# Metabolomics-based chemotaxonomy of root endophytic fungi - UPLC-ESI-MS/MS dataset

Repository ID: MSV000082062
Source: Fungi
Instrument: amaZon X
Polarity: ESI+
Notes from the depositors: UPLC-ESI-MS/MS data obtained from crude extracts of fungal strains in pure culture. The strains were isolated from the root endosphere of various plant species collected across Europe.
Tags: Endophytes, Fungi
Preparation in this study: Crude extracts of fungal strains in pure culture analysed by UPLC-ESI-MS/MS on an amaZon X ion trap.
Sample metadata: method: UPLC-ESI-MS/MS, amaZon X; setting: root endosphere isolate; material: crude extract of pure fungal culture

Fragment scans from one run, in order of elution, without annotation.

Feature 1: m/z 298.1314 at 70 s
153.011	4
180.060	50
279.225	7
280.066	100
281.053	10

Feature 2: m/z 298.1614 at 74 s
180.061	48
181.025	4
182.046	5
279.331	12
280.039	100
281.051	8

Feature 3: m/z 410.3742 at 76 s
134.091	11
162.072	38
163.129	6
190.051	69
191.050	6
283.156	100
284.122	23
289.091	38

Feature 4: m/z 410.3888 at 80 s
134.114	9
162.077	36
163.109	7
190.044	85
191.048	12
283.138	100
284.144	21
289.074	36
336.131	7
390.832	5

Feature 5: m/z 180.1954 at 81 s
120.066	100
123.085	25
133.054	34
138.080	28
140.010	25
147.964	67
152.983	98
153.166	38
161.990	22
171.803	30

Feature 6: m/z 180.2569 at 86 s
120.055	100
135.084	14
143.084	14
148.037	32
151.147	30
152.981	69
160.915	32
161.959	18
165.115	23
166.035	40

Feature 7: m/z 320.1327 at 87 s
162.030	17
190.012	15
233.040	8
272.177	5
281.959	4
283.067	9
290.075	100
291.010	12
301.077	13

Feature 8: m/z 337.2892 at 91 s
143.044	25
189.021	78
190.056	8
205.087	100
206.115	10
221.093	13
231.022	21
249.028	32
267.056	68
268.091	14

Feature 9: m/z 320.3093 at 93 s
157.098	5
161.988	14
189.993	8
263.937	7
266.962	7
271.987	7
290.067	100
291.087	14
297.740	9
301.097	11

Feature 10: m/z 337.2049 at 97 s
143.042	23
189.033	66
205.081	100
206.066	12
221.108	16
231.022	23
249.030	32
267.023	66
268.028	10
303.328	6

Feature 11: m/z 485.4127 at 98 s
325.946	35
328.000	23
354.009	72
357.020	50
357.960	36
383.025	21
436.066	24
454.082	100
456.088	65
457.055	25

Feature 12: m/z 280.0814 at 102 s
148.018	5
153.081	10
180.014	100
181.018	5
182.062	13

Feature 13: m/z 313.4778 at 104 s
137.093	55
252.872	51
257.145	50
267.151	53
271.928	75
277.056	62
288.832	62
294.009	64
295.164	58
296.183	100

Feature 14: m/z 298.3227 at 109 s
180.073	49
181.054	5
279.278	6
280.048	100
281.061	10

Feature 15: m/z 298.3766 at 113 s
180.069	58
181.061	5
279.326	8
280.067	100
281.078	16

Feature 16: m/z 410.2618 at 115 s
134.113	10
162.069	34
190.086	49
191.035	8
283.137	100
284.161	21
288.767	9
289.146	9
290.081	5
312.110	5

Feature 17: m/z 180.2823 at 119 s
120.036	58
122.998	55
133.052	17
138.022	22
152.999	100
153.200	25
160.926	37
161.890	50
162.959	26
171.022	41

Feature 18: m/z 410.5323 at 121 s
134.142	9
162.090	27
190.051	62
191.006	9
283.139	100
284.165	20
289.047	23
290.104	4
321.055	7
336.233	5

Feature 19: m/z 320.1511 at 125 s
162.010	21
189.978	11
233.143	10
272.093	11
275.769	6
290.078	100
291.025	14
291.209	6
300.854	6
303.030	7

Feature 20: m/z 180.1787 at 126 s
119.994	31
134.928	11
137.177	12
139.022	15
140.022	18
148.031	36
150.005	42
153.001	100
161.833	8
166.023	34

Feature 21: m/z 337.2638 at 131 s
143.051	27
189.005	84
205.078	100
206.079	20
221.052	14
231.059	26
249.044	36
267.029	68
268.009	11
303.317	7

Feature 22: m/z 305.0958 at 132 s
105.121	32
229.022	24
265.898	21
280.749	100
281.182	50
282.711	19
285.298	43
286.808	19
287.178	27
298.897	21

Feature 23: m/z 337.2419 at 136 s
143.030	22
189.034	74
189.991	9
205.110	100
206.085	14
221.094	15
231.047	31
249.046	25
267.069	72
268.046	11

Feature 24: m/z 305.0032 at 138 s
179.066	20
271.057	14
272.105	13
278.200	12
280.786	100
281.754	13
283.218	12
283.906	17
285.102	15
286.117	13

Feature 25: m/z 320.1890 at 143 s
162.015	26
189.995	12
272.157	10
273.124	9
290.061	100
291.069	14
297.827	8
301.113	11
301.919	16
310.868	8

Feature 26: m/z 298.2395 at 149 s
180.033	62
182.090	4
278.974	4
279.230	6
280.042	100
281.094	12

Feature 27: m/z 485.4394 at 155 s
325.970	24
327.992	17
354.068	60
356.962	49
357.989	32
436.109	19
454.088	100
455.115	25
456.056	39
467.128	21

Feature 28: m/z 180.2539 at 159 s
110.143	24
122.954	7
133.022	18
148.016	36
149.022	25
151.116	44
153.076	100
158.895	12
161.053	100
166.052	35

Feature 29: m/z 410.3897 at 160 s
134.085	12
162.085	30
190.051	72
191.003	8
283.130	100
284.134	26
289.035	25
336.081	5
379.018	4
392.098	5

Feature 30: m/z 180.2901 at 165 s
120.124	58
121.021	10
137.959	16
148.039	29
153.060	100
155.928	30
161.990	11
163.052	8
165.018	23
172.997	35

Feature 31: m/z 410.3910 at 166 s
134.124	8
162.093	26
190.036	71
191.054	10
283.151	100
284.182	18
289.047	23
336.025	5
388.225	5
392.015	5

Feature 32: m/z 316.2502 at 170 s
115.070	12
123.127	100
124.129	8
128.157	8
133.065	7
175.002	8
184.159	29
297.008	9
298.073	24
299.057	12

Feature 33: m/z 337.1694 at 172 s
143.036	43
189.041	70
190.018	11
205.073	91
206.076	22
221.041	19
231.063	37
249.036	43
267.050	100
268.027	14

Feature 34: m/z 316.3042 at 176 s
102.134	100
114.955	11
123.163	26
198.015	9
255.935	8
269.127	14
284.125	9
286.901	7
293.835	11
299.181	6

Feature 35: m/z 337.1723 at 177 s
143.050	22
189.015	67
189.992	6
205.052	100
206.095	17
221.069	11
231.080	32
249.012	39
267.055	80
319.120	6

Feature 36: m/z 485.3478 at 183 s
312.879	25
325.976	35
327.968	23
354.015	77
357.006	85
358.015	41
454.079	100
455.064	26
456.094	68
467.142	27

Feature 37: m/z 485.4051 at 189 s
326.027	36
327.975	46
354.014	91
355.057	35
356.990	73
357.995	98
436.113	30
454.089	100
456.109	61
467.122	39

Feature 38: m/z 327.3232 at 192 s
133.105	100
134.129	6
177.093	30
221.067	14
239.115	19
283.124	12

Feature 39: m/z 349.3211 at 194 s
201.053	37
205.178	38
206.897	42
255.022	43
272.179	36
291.041	47
318.931	46
321.083	44
322.101	100
331.097	62

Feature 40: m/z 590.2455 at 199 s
502.029	6
509.982	6
536.047	7
553.994	40
554.966	15
571.990	100
572.952	44
574.004	6

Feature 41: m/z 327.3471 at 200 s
133.096	100
177.072	34
195.044	6
221.077	6
239.048	22
239.241	6
250.995	5
283.088	11
308.086	6
309.085	13

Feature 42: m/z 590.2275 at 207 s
321.090	8
460.970	13
527.024	11
528.021	11
553.962	34
554.964	20
571.073	10
571.987	100
573.015	41
573.965	9

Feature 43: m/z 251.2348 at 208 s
207.001	15
215.055	8
232.163	7
233.015	100
234.011	11

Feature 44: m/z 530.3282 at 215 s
442.047	100
443.012	38
449.989	17
468.013	93
469.053	33
486.000	24
487.030	14
512.021	26
512.985	10
514.033	18

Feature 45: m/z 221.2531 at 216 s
133.063	27
140.147	17
151.043	43
159.029	18
175.083	14
177.073	66
193.102	100
203.047	88
204.084	21
205.122	38

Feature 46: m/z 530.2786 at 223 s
467.069	100
468.926	58
470.194	35
493.111	51
494.889	39
511.085	48
511.305	32
511.941	94
512.990	65
513.968	53

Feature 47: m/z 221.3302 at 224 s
107.022	33
122.084	85
143.051	28
148.931	50
165.022	38
179.013	96
202.241	32
203.120	94
205.065	100
206.968	26

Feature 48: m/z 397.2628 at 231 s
265.006	15
317.051	13
332.999	5
335.034	51
336.075	9
353.076	9
361.073	23
362.062	4
379.047	100
380.055	22

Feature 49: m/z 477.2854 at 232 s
337.774	6
371.201	8
416.158	12
417.190	8
433.115	5
458.111	9
459.218	100
460.159	32
460.345	5
460.993	6

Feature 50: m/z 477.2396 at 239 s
413.162	11
417.163	15
430.963	8
432.162	14
433.068	10
457.923	9
458.168	14
459.198	100
460.160	27
461.028	10

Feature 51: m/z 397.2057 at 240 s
265.049	11
275.086	14
335.073	64
336.119	12
337.177	18
351.059	10
361.038	26
377.956	10
379.005	100
380.111	32

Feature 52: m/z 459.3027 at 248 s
133.106	61
177.092	100
221.105	36
239.069	28
353.115	24
371.140	24
415.169	55
416.164	23
441.126	40
442.194	23

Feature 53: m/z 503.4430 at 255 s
177.076	100
221.130	32
265.109	22
308.938	17
415.237	77
441.043	35
441.295	20
459.155	29
460.173	48
485.221	21

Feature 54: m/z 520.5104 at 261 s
440.034	7
441.062	19
442.054	5
501.079	6
503.226	100
504.188	20

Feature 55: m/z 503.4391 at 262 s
177.073	14
309.025	13
415.197	12
425.089	100
441.084	93
442.106	14
459.148	12
460.095	15
484.107	10
485.085	16

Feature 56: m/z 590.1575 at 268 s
501.984	27
528.042	41
529.023	20
529.992	21
541.976	24
547.167	18
554.029	19
560.007	22
572.016	100
572.997	34

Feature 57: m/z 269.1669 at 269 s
207.083	25
221.051	14
233.035	100
234.022	9
251.037	94
252.059	8

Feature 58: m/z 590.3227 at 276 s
460.993	50
461.986	32
528.023	43
529.982	27
547.224	27
553.883	28
559.918	26
571.048	29
571.998	100
573.141	62

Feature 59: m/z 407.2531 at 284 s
272.970	8
275.021	100
276.043	13
363.127	8
371.061	8
373.128	9
389.152	44
390.105	9
391.044	11
399.204	28

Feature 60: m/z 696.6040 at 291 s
616.969	5
635.310	7
651.123	6
664.975	6
677.078	6
678.358	6
679.283	100
680.301	23
681.215	7
687.519	6

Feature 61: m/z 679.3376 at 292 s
381.138	50
412.079	48
618.203	43
648.141	100
649.204	57
660.018	88
660.912	68
661.213	54
662.129	89
663.208	74

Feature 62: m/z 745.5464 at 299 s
502.000	82
534.011	45
670.025	44
680.939	71
683.870	62
698.801	65
725.929	80
727.125	88
729.367	48
743.211	100

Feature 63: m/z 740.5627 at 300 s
488.123	24
489.099	30
529.976	66
556.036	41
558.012	100
559.020	23
722.070	24
722.968	25
723.280	85
724.348	22

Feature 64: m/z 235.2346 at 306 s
163.160	81
165.034	26
175.970	15
189.085	84
191.074	100
193.095	50
207.048	73
216.995	44
219.999	44
220.930	12

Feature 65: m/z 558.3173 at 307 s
470.063	100
471.060	49
481.959	13
496.009	8
497.069	7
497.998	6
514.049	47
515.058	33
540.032	21
541.001	11

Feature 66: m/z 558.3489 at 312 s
470.071	100
471.086	36
472.070	9
482.082	10
496.042	11
514.063	37
515.059	38
516.032	9
540.003	19
541.018	11

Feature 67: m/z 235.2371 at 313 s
159.124	17
163.131	18
165.022	27
189.060	24
191.104	100
192.053	11
193.058	30
207.074	88
217.051	37
220.029	43

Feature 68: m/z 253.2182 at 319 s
209.140	43
210.138	6
235.040	100
236.048	14

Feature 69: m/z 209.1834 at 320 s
121.090	4
139.026	11
163.210	11
166.117	4
167.003	4
191.098	100
192.068	8

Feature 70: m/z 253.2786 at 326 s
209.085	40
210.126	6
235.080	100
236.047	13

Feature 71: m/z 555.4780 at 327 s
289.056	100
290.053	15
468.044	60
469.082	23
470.047	45
512.044	27
513.031	18
514.052	11
538.023	17
540.015	15

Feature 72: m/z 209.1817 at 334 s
139.138	14
149.077	6
163.147	8
165.024	4
179.108	15
191.109	100
192.128	12

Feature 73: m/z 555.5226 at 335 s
468.105	43
469.088	45
470.065	50
480.024	24
494.073	27
511.063	44
512.064	100
513.033	86
538.025	53
539.007	34

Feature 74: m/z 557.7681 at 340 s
469.090	20
470.058	100
471.082	32
512.058	58
513.071	44
514.065	43
515.054	29
537.997	32
538.992	20
540.029	16

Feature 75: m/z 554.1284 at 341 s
468.047	13
469.063	37
480.017	30
484.006	27
485.047	11
494.026	22
511.011	89
512.013	100
512.972	12
538.010	42

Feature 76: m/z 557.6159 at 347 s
468.068	7
470.068	100
471.048	38
482.055	8
496.096	12
513.083	8
514.070	37
515.070	19
540.024	15
541.020	9

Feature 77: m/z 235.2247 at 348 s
131.126	8
159.069	18
165.179	14
189.096	41
191.087	100
192.068	17
193.049	37
207.094	97
217.047	40
220.060	49

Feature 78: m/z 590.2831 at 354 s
510.010	49
511.033	9
528.030	51
528.999	17
547.014	7
553.983	38
554.982	17
571.987	100
572.986	35
574.008	11

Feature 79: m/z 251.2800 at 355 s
207.075	29
209.062	6
221.060	100
222.013	13
233.036	90
234.037	13
235.063	19

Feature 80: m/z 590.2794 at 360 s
320.160	10
510.044	39
511.023	14
528.049	49
529.056	17
554.014	35
555.007	15
571.990	100
572.954	33
573.939	7

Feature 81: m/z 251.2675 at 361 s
207.088	14
215.079	5
221.065	64
221.989	6
233.062	100
234.065	16
235.053	4

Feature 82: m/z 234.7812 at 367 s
131.105	17
163.076	16
165.057	22
189.124	41
191.088	75
193.052	24
205.141	24
207.013	100
217.010	49
220.046	49

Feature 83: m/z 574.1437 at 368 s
470.057	6
512.040	63
513.024	17
529.094	4
531.074	6
539.166	4
555.076	8
556.013	100
557.017	39
557.997	10

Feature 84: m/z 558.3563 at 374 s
457.128	4
470.042	100
471.056	37
472.100	8
482.036	9
496.057	10
514.068	36
515.051	19
540.009	19
541.075	12

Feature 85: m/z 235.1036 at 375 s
163.083	16
165.080	25
176.083	17
189.017	27
191.101	84
192.081	15
193.002	55
207.081	100
217.086	36
220.043	74

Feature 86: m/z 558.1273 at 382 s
470.099	43
471.122	37
496.087	50
512.077	37
513.050	52
514.052	75
515.074	36
538.038	37
540.042	100
541.021	34

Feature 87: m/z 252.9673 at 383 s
173.123	6
191.086	68
205.113	6
207.072	15
209.102	26
217.055	67
218.093	7
233.056	30
235.048	100
236.066	13

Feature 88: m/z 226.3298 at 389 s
100.132	95
109.091	100
110.116	7
127.092	9
209.128	94
210.122	8

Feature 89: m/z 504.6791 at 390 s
279.080	17
365.107	58
389.131	36
405.126	58
406.141	36
417.198	22
456.147	28
474.146	19
487.177	100
488.186	27

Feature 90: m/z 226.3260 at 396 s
100.126	80
109.119	96
127.078	8
209.137	100
210.140	4

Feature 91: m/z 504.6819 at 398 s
251.097	16
365.172	16
389.151	14
405.209	14
406.055	14
469.198	24
485.169	75
486.175	35
487.228	100
488.143	18

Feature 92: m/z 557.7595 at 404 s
468.103	7
470.064	100
471.065	42
482.073	10
496.031	8
514.046	38
515.038	14
539.166	7
540.032	15
541.013	7

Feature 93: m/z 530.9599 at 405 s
392.080	18
441.167	31
459.126	100
460.155	22
471.179	43
472.206	20
485.088	38
501.137	39
511.121	27
512.136	22

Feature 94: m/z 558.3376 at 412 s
470.069	69
471.056	21
496.048	41
497.107	13
514.050	38
515.038	100
515.992	20
537.168	12
540.029	14
540.963	15

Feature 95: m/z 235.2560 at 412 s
163.161	14
165.009	27
176.040	17
189.035	39
191.108	79
193.132	24
207.106	100
208.063	10
217.046	26
220.045	37

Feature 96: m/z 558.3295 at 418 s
470.084	100
471.072	42
482.057	8
496.058	15
514.077	91
515.046	51
516.106	11
539.040	10
540.006	19
541.070	9

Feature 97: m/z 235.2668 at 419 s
131.114	11
163.079	21
165.010	19
189.084	30
191.116	73
192.073	13
193.042	38
207.097	100
217.058	50
220.011	49

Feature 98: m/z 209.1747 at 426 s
123.103	13
139.036	14
149.144	26
163.031	12
165.046	6
188.979	7
191.065	100
192.022	5
193.017	6

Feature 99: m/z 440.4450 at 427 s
293.174	17
341.946	28
382.000	18
396.025	72
397.025	34
403.268	17
405.233	48
421.206	46
422.121	20
423.198	100

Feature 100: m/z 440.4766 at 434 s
341.930	27
382.004	44
383.090	24
396.052	98
397.070	74
403.194	26
405.209	37
421.189	100
422.039	23
423.233	93
